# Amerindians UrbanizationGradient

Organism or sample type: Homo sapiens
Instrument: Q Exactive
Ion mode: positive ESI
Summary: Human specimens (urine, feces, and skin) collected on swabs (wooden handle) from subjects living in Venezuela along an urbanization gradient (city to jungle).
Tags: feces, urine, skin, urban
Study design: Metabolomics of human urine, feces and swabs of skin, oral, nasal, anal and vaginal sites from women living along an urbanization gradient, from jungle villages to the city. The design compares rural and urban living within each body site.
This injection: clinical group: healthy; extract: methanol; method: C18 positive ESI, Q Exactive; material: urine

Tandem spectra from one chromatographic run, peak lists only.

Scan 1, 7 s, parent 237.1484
81.070,56; 91.054,66; 93.070,48;
95.086,64; 120.081,55; 135.081,56;
173.133,44; 177.128,53; 219.138,69;
237.148,100

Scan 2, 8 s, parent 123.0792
67.055,4; 79.055,21; 80.058,2;
81.070,3; 82.053,100; 83.056,3;
95.049,40; 105.034,23; 106.037,4;
123.080,3

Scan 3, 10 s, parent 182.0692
95.049,3; 96.053,3; 105.034,44;
106.037,100; 107.039,7; 107.049,6;
124.039,2; 135.055,5; 135.080,2;
137.060,6

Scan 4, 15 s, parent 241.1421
69.070,64; 81.070,59; 83.086,65;
93.070,67; 95.086,100; 107.086,57;
130.050,96; 181.086,80; 223.096,61;
223.132,57

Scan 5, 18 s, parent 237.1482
81.070,64; 91.054,75; 93.070,62;
95.085,73; 120.081,75; 135.080,64;
173.133,55; 177.127,75; 219.138,91;
237.148,100

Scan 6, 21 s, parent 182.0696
95.049,3; 96.053,2; 105.034,43;
106.037,100; 107.039,7; 107.049,5;
124.039,2; 135.055,5; 135.080,2;
137.060,6

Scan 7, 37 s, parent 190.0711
123.055,32; 124.059,100; 125.061,10;
126.030,33; 127.034,45; 128.034,10;
144.040,23; 145.045,33; 146.045,10;
190.071,11

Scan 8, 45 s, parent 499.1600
101.060,2; 120.045,71; 121.048,2;
129.055,100; 141.018,5; 172.072,5;
195.077,20; 214.039,3; 232.050,4;
305.087,4

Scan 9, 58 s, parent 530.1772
132.045,2; 132.081,1; 144.081,2;
146.060,17; 159.092,3; 188.071,100;
189.074,5; 205.098,28; 206.101,1

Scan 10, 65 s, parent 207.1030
129.055,45; 145.084,11; 146.060,20;
147.064,64; 162.103,15; 171.065,9;
178.050,42; 179.054,13; 189.074,100;
190.076,19

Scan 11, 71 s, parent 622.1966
127.039,2; 146.060,12; 159.092,2;
188.071,100; 189.074,7; 205.098,51;
206.101,3; 245.033,8; 263.044,2;
360.076,4

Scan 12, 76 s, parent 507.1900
118.066,1; 127.076,6; 132.081,1;
144.081,3; 146.060,17; 159.092,3;
188.071,100; 189.074,7; 205.098,33;
206.100,2

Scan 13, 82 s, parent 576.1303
192.033,32; 210.044,96; 228.055,18;
236.023,61; 254.034,100; 327.102,31;
353.081,7; 397.071,78; 398.074,6;
415.082,32

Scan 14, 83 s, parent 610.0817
192.033,19; 210.044,58; 228.055,11;
236.023,58; 254.034,92; 327.102,25;
351.066,9; 397.072,100; 398.074,10;
415.082,40

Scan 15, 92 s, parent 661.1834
116.002,7; 160.029,7; 192.033,7;
206.049,12; 259.076,100; 260.059,8;
277.086,65; 321.076,9; 438.135,10;
482.124,33

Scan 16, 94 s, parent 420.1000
85.029,8; 105.034,3; 113.024,4;
131.034,4; 155.016,100; 156.020,3;
191.107,7; 227.038,39; 244.064,29;
245.129,3

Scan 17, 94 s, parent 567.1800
130.050,6; 142.018,6; 160.028,11;
192.033,8; 206.049,11; 259.076,100;
277.086,72; 303.074,37; 344.129,20;
567.178,10

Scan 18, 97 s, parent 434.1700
131.049,16; 137.060,9; 163.076,61;
168.113,16; 169.117,9; 170.130,6;
177.091,7; 205.086,20; 223.097,100;
224.100,5

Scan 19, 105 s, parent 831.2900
142.018,5; 160.028,8; 192.033,7;
206.049,6; 259.075,100; 277.086,71;
344.129,17; 479.198,6; 523.187,7;
567.177,30

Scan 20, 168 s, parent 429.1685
151.076,7; 177.128,19; 179.071,9;
217.159,6; 235.133,25; 235.170,21;
253.142,100; 253.178,7; 254.145,6;
429.174,11

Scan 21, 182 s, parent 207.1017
55.055,69; 119.086,57; 131.049,100;
147.081,68; 153.055,57; 161.096,57;
165.055,76; 175.076,62; 189.091,57;
207.100,88

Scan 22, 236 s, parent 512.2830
76.040,4; 95.086,5; 109.101,3;
121.065,14; 141.018,18; 187.149,8;
283.206,11; 301.216,14; 319.227,100;
320.231,8

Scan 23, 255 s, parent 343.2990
60.081,3; 77.006,6; 85.029,30;
86.032,3; 94.032,6; 95.086,3;
183.175,3; 240.233,100; 241.236,7;
283.190,3

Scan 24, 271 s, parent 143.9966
56.965,12; 70.013,15; 79.018,100;
81.015,1; 84.960,5; 88.023,56;
97.029,2; 121.966,7; 122.019,5;
126.091,1

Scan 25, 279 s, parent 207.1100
84.960,100; 102.970,21; 120.981,9;
125.986,13; 131.049,29; 132.053,6;
143.997,35; 147.044,5; 147.081,4;
207.111,41

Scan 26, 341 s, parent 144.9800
62.930,18; 80.940,1; 100.112,5;
103.956,10; 121.966,100; 122.970,1;
144.982,6

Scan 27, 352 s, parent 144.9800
62.930,18; 80.940,1; 100.112,2;
103.956,10; 121.966,100; 122.970,1;
144.982,6

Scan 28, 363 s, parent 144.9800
62.930,18; 80.940,1; 103.956,11;
121.966,100; 122.970,1; 144.982,7

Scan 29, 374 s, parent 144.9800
62.930,18; 103.956,11; 121.966,100;
122.970,1; 144.982,6

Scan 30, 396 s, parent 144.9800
62.930,19; 80.940,1; 103.956,11;
121.966,100; 122.970,1; 144.982,7
